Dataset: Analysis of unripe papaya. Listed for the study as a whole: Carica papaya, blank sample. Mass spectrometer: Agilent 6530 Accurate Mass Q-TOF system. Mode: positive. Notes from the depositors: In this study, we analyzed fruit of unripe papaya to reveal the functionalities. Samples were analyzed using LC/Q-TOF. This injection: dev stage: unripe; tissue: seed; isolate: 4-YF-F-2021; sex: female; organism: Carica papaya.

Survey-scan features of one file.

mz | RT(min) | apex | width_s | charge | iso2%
256.261 | 35.26 | 5.7e3 | 6 | 1 | -
398.230 | 35.34 | 3.5e5 | 6 | 1 | 4
420.211 | 35.34 | 1.2e4 | 6 | 1 | 7
149.022 | 35.34 | 2.1e4 | 7 | - | -
498.294 | 35.34 | 4.4e3 | 5 | 1 | -
436.185 | 35.36 | 8.1e3 | 6 | 1 | -
456.282 | 35.36 | 2.4e4 | 6 | 1 | -
311.162 | 35.59 | 4.5e3 | 5 | 1 | -
419.313 | 35.76 | 7.5e4 | 54 | - | -
420.316 | 35.79 | 2.2e4 | 50 | - | -
291.194 | 35.79 | 2.9e4 | 6 | 1 | -
161.059 | 35.80 | 8.3e3 | 6 | 1 | -
179.069 | 35.80 | 3.4e4 | 7 | 1 | 2
421.319 | 35.80 | 3.9e3 | 57 | - | -
282.277 | 35.80 | 4.9e4 | 6 | 1 | -
180.072 | 35.80 | 3.8e3 | 4 | - | -
368.423 | 35.84 | 6.0e5 | 7 | 1 | 3
490.397 | 35.93 | 4.5e3 | 26 | - | -
488.391 | 35.95 | 7.6e4 | 25 | 1 | -
327.251 | 35.95 | 7.7e3 | 15 | - | -
502.406 | 36.04 | 5.1e3 | 29 | - | -
371.099 | 36.51 | 3.8e3 | 6 | - | -
554.172 | 36.51 | 4.2e3 | 5 | - | -
658.520 | 36.60 | 4.0e3 | 29 | - | -
226.178 | 36.69 | 2.5e4 | 7 | 1 | -
417.364 | 36.70 | 5.7e3 | 7 | 1 | -
452.383 | 36.70 | 4.4e3 | 12 | 1 | 13
208.168 | 36.70 | 4.1e3 | 6 | - | -
444.378 | 36.70 | 8.5e3 | 8 | - | -
408.362 | 36.73 | 4.7e3 | 8 | - | -
364.338 | 36.78 | 4.2e3 | 7 | - | -
432.190 | 36.80 | 4.7e3 | 5 | 1 | 37
435.343 | 36.90 | 4.0e3 | 12 | - | -
452.371 | 36.93 | 8.8e3 | 15 | - | -
228.194 | 37.00 | 3.4e4 | 7 | - | -
226.178 | 37.00 | 2.3e4 | 8 | 1 | -
444.378 | 37.00 | 9.9e3 | 9 | 1 | -
417.364 | 37.00 | 7.7e3 | 8 | - | -
229.197 | 37.01 | 4.9e3 | 7 | - | -
244.189 | 37.02 | 2.3e4 | 7 | 1 | -
396.453 | 37.09 | 3.8e3 | 13 | - | -
391.282 | 37.21 | 8.1e3 | 83 | - | -
684.198 | 37.46 | 1.7e4 | 66 | - | -
687.197 | 37.46 | 4.6e3 | 60 | - | -
686.197 | 37.49 | 9.3e3 | 67 | - | -
922.010 | 37.61 | 7.0e3 | 1 | - | -
685.198 | 37.64 | 1.1e4 | 68 | - | -
163.131 | 37.80 | 3.8e3 | 67 | - | -
363.250 | 38.07 | 8.8e3 | 9 | - | -
628.189 | 38.50 | 5.5e3 | 6 | - | -
933.768 | 38.55 | 5.0e3 | 46 | - | -
343.281 | 38.64 | 4.1e3 | 8 | - | -
510.412 | 38.98 | 1.2e4 | 22 | - | -
511.415 | 39.06 | 4.3e3 | 20 | - | -
239.127 | 39.34 | 5.1e3 | 163 | - | -
371.313 | 40.25 | 1.2e4 | 8 | - | -
531.403 | 40.34 | 4.4e3 | 14 | - | -
422.323 | 40.40 | 6.0e3 | 11 | 1 | -
429.237 | 40.40 | 6.0e3 | 10 | 1 | -
167.032 | 40.40 | 5.4e3 | 9 | - | -
391.282 | 40.42 | 4.1e5 | 9 | 1 | 4
149.022 | 40.42 | 4.6e4 | 9 | 1 | -
279.157 | 40.42 | 1.3e4 | 10 | 1 | -
413.263 | 40.42 | 3.9e3 | 10 | 1 | -
261.146 | 40.42 | 3.8e3 | 9 | - | -
113.131 | 40.42 | 8.1e3 | 10 | - | -
449.342 | 40.45 | 6.6e3 | 20 | - | -
429.380 | 40.48 | 5.7e3 | 13 | - | -
427.375 | 40.50 | 1.0e5 | 13 | - | -
444.401 | 40.50 | 3.2e4 | 15 | 1 | 6
458.416 | 40.53 | 9.4e3 | 13 | - | -
185.115 | 40.53 | 4.6e3 | 15 | - | -
486.430 | 40.53 | 3.9e3 | 12 | 1 | -
428.378 | 40.53 | 2.6e4 | 14 | - | -
485.427 | 40.58 | 1.0e4 | 14 | - | -
702.208 | 40.95 | 4.6e3 | 8 | - | -
536.161 | 40.97 | 4.5e3 | 20 | - | -
568.453 | 41.19 | 6.0e3 | 30 | - | -
610.179 | 41.26 | 4.2e3 | 35 | - | -
339.342 | 41.29 | 5.6e3 | 13 | - | -
338.339 | 41.32 | 2.2e4 | 13 | - | -
530.437 | 41.37 | 4.7e3 | 20 | - | -
516.422 | 41.38 | 1.0e4 | 23 | 1 | -
537.352 | 41.61 | 3.9e3 | 25 | 1 | -
261.108 | 41.99 | 4.2e3 | 33 | 1 | -
261.108 | 42.10 | 3.8e3 | 19 | - | -
163.130 | 42.43 | 4.0e3 | 109 | - | -
110.008 | 42.64 | 2.6e4 | 25 | - | -
224.988 | 42.64 | 4.1e3 | 18 | - | -
168.049 | 42.65 | 8.0e3 | 26 | - | -
265.013 | 42.65 | 3.9e3 | 17 | - | -
182.961 | 42.66 | 7.6e3 | 16 | - | -
225.986 | 42.66 | 4.4e3 | 15 | - | -
223.987 | 42.68 | 1.3e4 | 18 | - | -
151.034 | 42.69 | 1.6e4 | 26 | - | -
112.006 | 42.70 | 5.0e3 | 25 | - | -
127.023 | 42.71 | 1.3e4 | 27 | - | -
111.009 | 42.74 | 5.1e3 | 26 | - | -
198.938 | 42.90 | 6.8e3 | 25 | - | -
214.915 | 42.91 | 3.9e3 | 24 | - | -
239.965 | 42.95 | 4.1e3 | 26 | - | -
143.000 | 42.95 | 6.8e3 | 35 | - | -
125.985 | 42.98 | 1.2e4 | 36 | - | -
84.959 | 43.00 | 1.1e4 | 35 | - | -
144.981 | 44.04 | 3.8e3 | 86 | - | -
